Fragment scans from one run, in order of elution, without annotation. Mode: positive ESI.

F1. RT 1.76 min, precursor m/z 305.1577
108.0440 22
137.0596 21
161.0967 19
169.0437 52
173.0802 24
199.0362 30
220.0650 23
228.1026 20
238.0781 47
239.1166 19
242.1016 40
263.0723 22
303.1830 26
305.1611 100

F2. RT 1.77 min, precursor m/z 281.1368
149.0208 22
149.1398 23
177.1182 27
200.0821 22
216.0898 23
221.0806 22
221.1308 25
230.1640 24
237.1624 23
262.1392 26
263.1678 24
264.1709 22
269.0954 26
281.1367 100

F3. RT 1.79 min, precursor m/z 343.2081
111.0423 22
114.0837 20
129.0883 22
157.0798 28
181.0498 33
181.0814 44
183.0976 100
184.1039 26
187.0483 20
202.1232 23
274.1345 20
313.0337 21
327.2007 28
341.2648 31

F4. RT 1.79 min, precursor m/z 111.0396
87.0039 100
88.0203 42
88.0875 27
90.0085 52
99.0123 65
100.0297 65
103.1011 23

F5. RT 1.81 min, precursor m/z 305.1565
86.0636 13
130.0205 13
143.1058 12
157.0599 18
169.0467 12
173.0515 14
192.0571 14
195.1052 15
200.0906 12
220.0656 19
235.0119 13
238.0807 27
277.1016 14
305.1530 100

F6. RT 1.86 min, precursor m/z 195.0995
95.0469 27
135.1200 18
137.0612 27
151.0369 22
154.9615 22
156.0722 19
167.9738 20
168.1026 23
171.9547 21
172.0616 29
176.0350 26
178.0533 25
181.0516 25
195.0984 100

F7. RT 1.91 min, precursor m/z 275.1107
97.0675 14
123.1190 16
171.0930 18
175.0823 15
177.0997 15
179.0656 14
195.0746 15
197.0957 14
217.1086 15
229.0674 15
230.0826 15
243.1607 16
259.1144 15
275.1103 100

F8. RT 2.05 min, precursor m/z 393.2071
149.0227 18
152.0810 12
172.0381 12
172.1085 13
189.1011 12
190.1469 11
223.0956 24
225.1035 11
246.0365 11
292.6898 11
302.0900 11
313.1145 12
315.1017 12
393.2090 100

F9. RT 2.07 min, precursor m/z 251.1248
98.9885 13
107.0872 20
111.0778 12
115.0774 12
123.0470 14
153.0913 12
164.1006 16
169.0499 12
175.1157 14
189.0246 13
217.0420 12
220.0825 17
225.1367 12
251.1252 100

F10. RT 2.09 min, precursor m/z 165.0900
84.9586 31
95.0508 31
97.9922 39
99.0439 34
105.0664 26
109.0797 31
121.0979 26
123.0351 31
123.0805 66
138.0569 29
141.9783 32
147.0808 32
148.0540 33
165.0876 100

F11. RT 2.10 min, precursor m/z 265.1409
111.0820 17
127.1104 17
153.0938 16
167.0685 16
177.1340 16
182.1164 15
185.0833 15
197.0872 17
202.0666 18
207.0972 16
209.1099 19
248.0896 29
249.1487 28
265.1429 100

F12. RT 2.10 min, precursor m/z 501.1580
139.0467 14
181.0466 22
213.0408 14
245.0304 15
254.1052 14
255.1179 14
291.0844 19
299.0501 14
299.1413 17
311.1196 16
331.1893 14
389.1583 14
432.1576 14
501.1588 100

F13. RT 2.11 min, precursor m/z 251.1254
95.0866 19
107.0848 19
149.1032 17
157.0498 19
158.0829 18
161.0651 17
161.0966 18
175.1141 19
179.1112 22
188.0692 18
193.1234 19
195.1022 17
242.1571 21
251.1255 100

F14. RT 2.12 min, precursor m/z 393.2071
109.0609 8
137.0612 7
149.0231 8
181.0816 7
187.0862 9
195.0683 7
209.0786 8
213.1438 8
223.0900 13
246.1113 13
303.0815 11
376.6943 7
391.1798 11
393.2097 100

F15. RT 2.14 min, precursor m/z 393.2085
95.0876 8
149.0249 10
151.0369 10
163.0733 8
183.1006 14
192.1065 8
207.0022 8
209.0803 12
223.0957 12
303.0811 12
303.1343 11
347.0882 8
375.1948 10
393.2087 100

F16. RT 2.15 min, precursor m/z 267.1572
81.0699 14
85.0998 12
95.0838 20
151.0761 12
153.0905 15
160.0839 15
165.0315 12
177.1261 13
186.1114 13
231.1371 18
233.1574 15
249.1125 26
249.1476 24
267.1560 100

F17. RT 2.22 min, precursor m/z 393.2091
125.0958 7
195.1328 9
205.0960 8
205.1302 7
207.0967 14
209.0758 14
221.1189 8
223.0950 24
241.0704 8
246.0584 8
288.9369 7
292.1357 7
298.1913 8
393.2079 100

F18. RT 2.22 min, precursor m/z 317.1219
182.0615 51
183.0701 36
185.1248 37
191.0719 46
194.0540 60
209.0806 90
219.1015 43
227.1018 39
257.1451 39
265.0472 38
265.1378 67
281.1014 100
281.1945 39
282.0838 38

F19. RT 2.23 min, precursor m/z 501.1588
191.1516 13
199.0681 10
267.1613 15
268.1666 11
282.0643 10
283.1624 13
291.0957 14
311.0741 12
321.2008 12
359.1357 13
432.1121 12
484.2230 11
495.1373 11
501.1584 100

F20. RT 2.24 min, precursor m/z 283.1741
89.0578 48
133.0855 100
139.0375 17
139.0773 15
177.1111 25
183.0986 17
184.1072 13
209.1141 18
223.0970 15
225.0224 13
225.1110 14
239.1482 16
265.1396 21
267.1590 16

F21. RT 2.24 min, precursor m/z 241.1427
99.0448 29
99.0796 31
109.0657 49
125.0990 36
143.1129 31
150.0419 34
161.0614 28
176.9305 28
205.0905 30
205.1204 45
207.1397 31
210.0598 31
223.0982 34
241.1402 100

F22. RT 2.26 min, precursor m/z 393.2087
149.0210 15
179.0709 10
191.0720 13
209.0799 42
219.0663 10
221.1131 12
223.0959 14
225.1100 11
267.0967 10
279.1140 10
285.1143 11
345.0064 10
377.3269 12
393.2094 100

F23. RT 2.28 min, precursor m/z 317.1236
87.0468 27
115.0434 24
191.0710 35
197.0795 48
198.0905 24
200.1045 36
203.0824 36
204.0775 23
209.0808 100
223.0921 25
227.0908 31
234.0992 28
261.1298 22
299.1093 47

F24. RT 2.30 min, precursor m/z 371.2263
89.0593 94
90.0933 51
133.0874 51
152.0526 79
155.0828 55
168.0125 50
197.1162 53
210.0828 51
211.0965 69
258.0672 64
283.0702 52
289.0856 61
295.0482 55
371.2257 100

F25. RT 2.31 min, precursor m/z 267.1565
87.0493 8
99.0451 8
109.1004 8
119.0697 8
139.0796 9
144.9620 8
205.0847 9
210.1289 10
231.1391 11
245.0491 8
249.1112 8
249.1475 11
261.0587 8
267.1577 100

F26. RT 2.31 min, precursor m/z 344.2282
114.0943 18
128.0400 16
133.0836 17
147.0470 16
153.0559 33
169.0526 16
171.0989 18
181.0502 48
182.0528 25
183.0958 28
185.0119 17
185.0799 41
268.0690 17
327.1986 100

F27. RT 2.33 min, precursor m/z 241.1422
95.0489 16
137.0939 17
143.1105 18
165.0928 16
176.0615 13
177.0944 22
177.1129 14
181.0857 38
183.0979 26
193.1551 15
207.1443 30
222.1104 15
224.1713 15
241.1427 100

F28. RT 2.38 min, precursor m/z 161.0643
84.9605 14
97.1028 19
109.0382 15
115.0733 22
117.0329 14
126.0436 14
136.0485 15
140.0685 18
143.0689 15
145.0147 15
147.0833 15
148.0556 15
149.0524 15
161.0645 100

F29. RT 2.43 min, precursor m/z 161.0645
97.9706 15
100.0894 16
126.0458 18
129.0363 18
132.1076 17
136.0508 22
139.0501 35
141.0607 15
145.0721 17
146.0195 15
149.0572 15
150.0686 18
158.0455 16
161.0633 100

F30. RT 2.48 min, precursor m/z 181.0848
77.0383 32
97.0302 34
97.9688 66
109.1046 40
111.0087 33
117.0737 34
118.0436 35
123.0826 42
147.0856 35
151.0736 34
155.0715 33
159.9724 37
165.0914 62
181.0817 100

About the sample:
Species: Homo sapiens
MS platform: maXis
Material: house floor surface swab
Study: Amazon urbanization skin and environmental samples
Accession: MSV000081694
